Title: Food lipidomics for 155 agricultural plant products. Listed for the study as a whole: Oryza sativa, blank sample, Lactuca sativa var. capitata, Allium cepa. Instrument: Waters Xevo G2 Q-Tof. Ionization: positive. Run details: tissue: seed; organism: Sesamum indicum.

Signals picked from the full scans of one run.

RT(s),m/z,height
703,896.760,3.9e2
703,400.336,8.6e2
703,1002.944,8.0e2
703,810.754,6.8e2
703,874.794,5.4e2
703,441.298,4.3e2
703,239.161,3.6e2
703,267.151,7.6e2
703,338.345,7.1e2
703,421.330,6.0e2
703,1084.998,5.2e2
703,1005.936,5.0e2
703,346.274,4.8e2
703,418.237,4.4e2
703,433.289,3.8e2
703,838.788,3.8e2
704,1030.956,5.4e2
704,1028.960,1.2e3
704,252.193,3.5e2
704,896.772,3.5e2
704,166.955,4.2e2
704,824.752,3.7e2
705,188.956,1.6e3
705,822.756,9.0e2
705,195.119,6.9e2
705,163.136,5.9e2
705,139.049,5.8e2
705,171.131,3.6e2
705,184.140,3.5e2
705,782.736,7.9e2
705,199.171,7.9e2
705,1031.959,8.8e2
705,519.299,6.9e2
705,965.923,5.3e2
705,485.435,5.3e2
705,421.320,5.1e2
705,823.750,4.6e2
706,898.764,8.6e2
706,822.726,5.7e2
706,139.042,5.1e2
706,876.809,4.3e2
706,450.332,5.8e2
706,226.185,4.6e2
706,346.266,4.8e2
706,164.961,3.7e2
706,445.408,3.7e2
706,198.158,3.6e2
706,900.787,7.3e2
706,1011.901,5.1e2
707,1032.968,9.4e2
707,434.330,8.0e2
707,111.091,7.6e2
707,433.324,7.1e2
707,1058.969,5.5e2
707,416.371,4.1e2
707,874.758,3.6e2
707,898.798,8.6e2
707,897.753,5.6e2
707,103.108,5.5e2
707,996.911,4.5e2
707,808.751,4.3e2
707,836.766,3.7e2
707,327.080,5.1e2
707,838.772,4.9e2
707,338.342,4.7e2
707,898.784,9.2e2
707,900.803,7.6e2
707,1004.952,6.9e2
707,449.357,4.5e2
708,171.142,1.0e3
708,993.950,6.4e2
708,517.297,4.2e2
708,903.830,4.2e2
708,877.808,3.9e2
708,996.891,3.5e2
708,1012.926,8.1e2
708,441.304,5.1e2
708,157.132,3.8e2
708,400.346,5.4e2
708,164.956,4.2e2
708,995.890,1.2e3
708,449.333,8.1e2
708,205.087,4.9e2
709,171.147,1.3e3
709,995.905,8.6e2
709,156.113,6.5e2
709,1011.897,3.9e2
709,809.742,3.7e2
709,896.765,3.6e2
709,228.194,1.1e3
709,450.348,5.9e2
709,372.316,5.8e2
709,1043.957,8.1e2
709,1022.919,6.4e2
709,433.339,5.6e2
709,979.912,5.6e2
709,293.173,5.4e2
709,794.715,5.3e2
709,796.721,5.0e2
709,166.961,4.3e2
709,441.296,4.0e2
709,874.790,7.3e2
709,393.291,5.7e2
709,796.744,5.7e2
709,1021.917,4.5e2
709,141.130,3.6e2
710,279.162,9.8e2
710,327.078,5.6e2
710,874.770,6.2e2
710,401.221,3.7e2
710,123.933,3.6e2
710,902.826,8.6e2
710,876.797,6.5e2
710,996.908,5.0e2
710,127.113,4.6e2
710,810.768,4.0e2
711,171.152,1.0e3
711,293.169,7.9e2
711,428.381,6.2e2
711,901.804,6.2e2
711,421.328,5.5e2
711,199.167,4.5e2
711,117.090,4.3e2
711,434.332,3.7e2
711,810.730,3.5e2
711,199.172,6.6e2
711,517.298,6.1e2
711,293.179,5.9e2
711,1058.952,5.7e2
711,405.262,5.0e2
711,838.773,3.7e2
711,405.302,3.5e2
711,477.370,8.1e2
711,151.100,8.1e2
711,875.799,4.2e2
711,823.757,3.6e2
711,795.724,4.6e2
711,416.372,4.0e2
712,329.006,4.4e2
712,131.035,3.6e2
712,422.307,6.4e2
712,796.733,6.2e2
712,328.262,3.8e2
712,896.775,3.7e2
712,449.335,9.3e2
712,902.841,4.9e2
712,485.431,4.6e2
712,427.382,1.6e3
712,1031.949,7.2e2
712,198.161,4.6e2
713,207.159,9.2e2
713,902.806,5.8e2
713,875.782,4.4e2
713,782.717,4.2e2
713,371.314,9.8e2
713,293.175,5.9e2
713,904.838,3.9e2
713,295.214,3.6e2
713,897.764,6.5e2
713,309.230,6.3e2
713,400.354,5.7e2
713,1020.997,3.6e2
713,754.679,9.2e2
713,900.808,8.8e2
713,433.331,7.0e2
713,1022.904,7.0e2
713,384.347,5.8e2
713,338.349,4.9e2
713,850.786,3.5e2
714,1057.976,1.1e3
714,874.780,5.2e2
714,504.323,4.9e2
714,1022.947,4.2e2
714,1042.988,6.5e2
714,903.800,4.2e2
714,796.754,3.6e2
714,1031.970,7.1e2
714,485.430,4.6e2
714,899.772,8.6e2
714,428.382,5.8e2
714,171.132,4.3e2
714,849.767,3.9e2
715,1019.964,8.9e2
715,237.170,7.2e2
715,444.410,5.8e2
715,810.751,5.0e2
715,896.753,6.1e2
715,401.216,5.7e2
715,226.181,4.6e2
715,1023.924,3.8e2
716,144.980,4.6e2
716,823.747,4.0e2
716,1042.973,9.4e2
716,824.758,8.5e2
716,1195.148,5.3e2
716,327.074,5.3e2
716,1021.922,3.9e2
716,485.439,5.1e2
716,111.092,4.5e2
716,1044.994,3.8e2
716,900.792,9.4e2
716,444.402,7.6e2
716,384.351,3.6e2
717,1196.130,9.6e2
717,903.815,6.4e2
717,899.787,4.1e2
717,796.755,3.8e2
717,878.798,3.8e2
717,156.116,8.9e2
717,901.803,9.2e2
717,517.287,5.5e2
717,207.152,3.9e2
717,433.286,3.5e2
718,328.261,5.3e2
718,421.325,5.1e2
718,504.321,4.8e2
718,450.332,4.6e2
718,195.126,4.2e2
718,782.719,4.2e2
718,391.225,3.9e2
718,796.731,3.8e2
718,822.757,6.7e2
718,207.167,5.1e2
718,874.792,4.9e2
718,1196.108,9.9e2
718,413.271,6.4e2
718,1197.138,6.3e2
718,876.831,3.5e2
718,405.266,3.5e2
718,449.342,1.1e3
718,441.302,8.3e2
718,166.956,4.5e2
718,797.726,4.5e2
719,129.105,1.4e3
719,371.315,1.1e3
719,477.365,1.1e3
719,485.428,7.7e2
719,309.226,6.1e2
719,876.789,5.9e2
719,211.173,5.5e2
719,244.191,4.6e2
719,898.795,1.5e3
719,517.298,7.5e2
719,114.095,5.3e2
719,293.198,5.2e2
719,417.301,4.0e2
719,478.357,3.5e2
719,187.128,3.5e2
719,1018.970,1.2e3
719,338.343,7.8e2
719,1197.121,5.4e2
719,849.787,4.5e2
719,450.355,4.3e2
720,428.391,7.0e2
720,794.730,4.6e2
720,171.130,4.3e2
720,167.034,9.8e2
720,193.147,8.2e2
720,237.170,7.9e2
720,902.805,6.4e2
720,903.833,6.0e2
720,130.159,4.2e2
720,900.835,3.7e2
720,441.294,8.4e2
720,1057.990,5.5e2
720,1058.968,5.2e2
720,896.775,4.9e2
720,808.735,3.5e2
720,107.072,3.8e2
721,898.785,7.0e2
721,114.091,7.0e2
721,850.765,6.2e2
721,872.764,4.9e2
721,1044.985,1.0e3
721,449.340,9.2e2
721,117.091,4.9e2
722,1043.996,9.7e2
722,879.825,7.7e2
722,796.741,7.6e2
722,824.750,4.9e2
722,899.795,4.5e2
722,293.176,4.4e2
722,413.259,4.3e2
722,978.937,4.1e2
722,123.931,3.6e2
722,103.112,1.2e3
722,1195.113,8.8e2
722,199.178,5.8e2
722,226.182,5.3e2
722,328.262,5.2e2
722,139.046,5.8e2
722,477.357,4.6e2
722,902.836,4.1e2
722,195.124,1.1e3
722,371.316,8.4e2
722,237.167,6.8e2
722,428.374,4.9e2
723,188.962,1.4e3
723,207.157,6.8e2
723,477.374,5.8e2
723,1047.924,4.8e2
723,327.004,4.7e2
723,384.338,4.6e2
723,422.319,4.4e2
723,139.041,1.2e3
723,1004.952,4.7e2
723,219.173,4.6e2
723,848.779,3.9e2
723,279.162,1.0e3
723,418.247,7.0e2
723,450.360,5.2e2
723,441.304,4.9e2
723,279.090,4.8e2
724,251.183,1.5e3
724,1046.007,7.1e2
724,485.429,4.2e2
724,433.291,4.0e2
724,293.173,3.6e2
724,372.320,5.3e2
724,809.739,4.4e2
724,275.166,3.6e2
725,193.144,9.3e2
725,1196.109,7.8e2
725,850.788,4.8e2
725,900.794,6.8e2
725,198.188,6.6e2
725,824.771,5.8e2
725,808.749,5.1e2
725,346.280,4.5e2
725,1005.959,8.2e2
725,902.816,5.3e2
725,338.330,4.9e2
725,198.164,4.0e2
725,899.764,3.8e2
725,444.410,6.7e2
725,418.236,5.4e2
725,838.780,4.3e2
725,1083.981,4.1e2
725,401.213,3.8e2
726,195.123,1.0e3
726,796.732,8.4e2
726,171.131,6.7e2
726,309.225,5.7e2
726,267.150,5.5e2
726,111.093,5.5e2
726,1012.918,4.6e2
726,139.121,3.8e2
726,1084.006,3.8e2
726,896.772,6.2e2
726,1005.955,1.1e3
726,103.110,7.5e2
726,433.325,6.2e2
726,519.296,5.5e2
727,877.786,6.3e2
727,164.959,4.6e2
727,1016.942,4.2e2
727,279.164,1.1e3
727,485.421,8.3e2
727,119.090,3.7e2
727,478.347,7.0e2
727,114.094,7.0e2
727,1006.956,6.5e2
727,400.351,6.1e2
727,903.804,4.0e2
727,1043.982,1.2e3
727,328.262,4.0e2
727,327.082,3.8e2
728,449.344,6.7e2
728,810.746,6.2e2
728,393.292,5.3e2
728,144.983,4.3e2
728,167.111,6.8e2
728,293.192,5.2e2
728,848.768,4.3e2
728,151.096,1.1e3
728,900.794,1.0e3
728,156.114,8.5e2
728,167.036,6.5e2
728,875.766,6.4e2
728,1044.960,5.8e2
728,903.833,5.2e2
728,478.377,3.7e2
728,102.093,7.6e2
728,293.171,6.1e2
728,810.761,4.2e2
728,794.716,4.0e2
728,125.931,3.8e2
729,127.112,8.5e2
729,413.266,6.1e2
729,441.293,5.6e2
729,346.274,4.0e2
729,117.091,3.7e2
729,811.749,3.6e2
729,1045.989,9.9e2
729,449.335,7.4e2
729,309.234,4.9e2
729,157.130,4.8e2
729,450.332,8.8e2
729,898.784,6.1e2
729,199.168,5.7e2
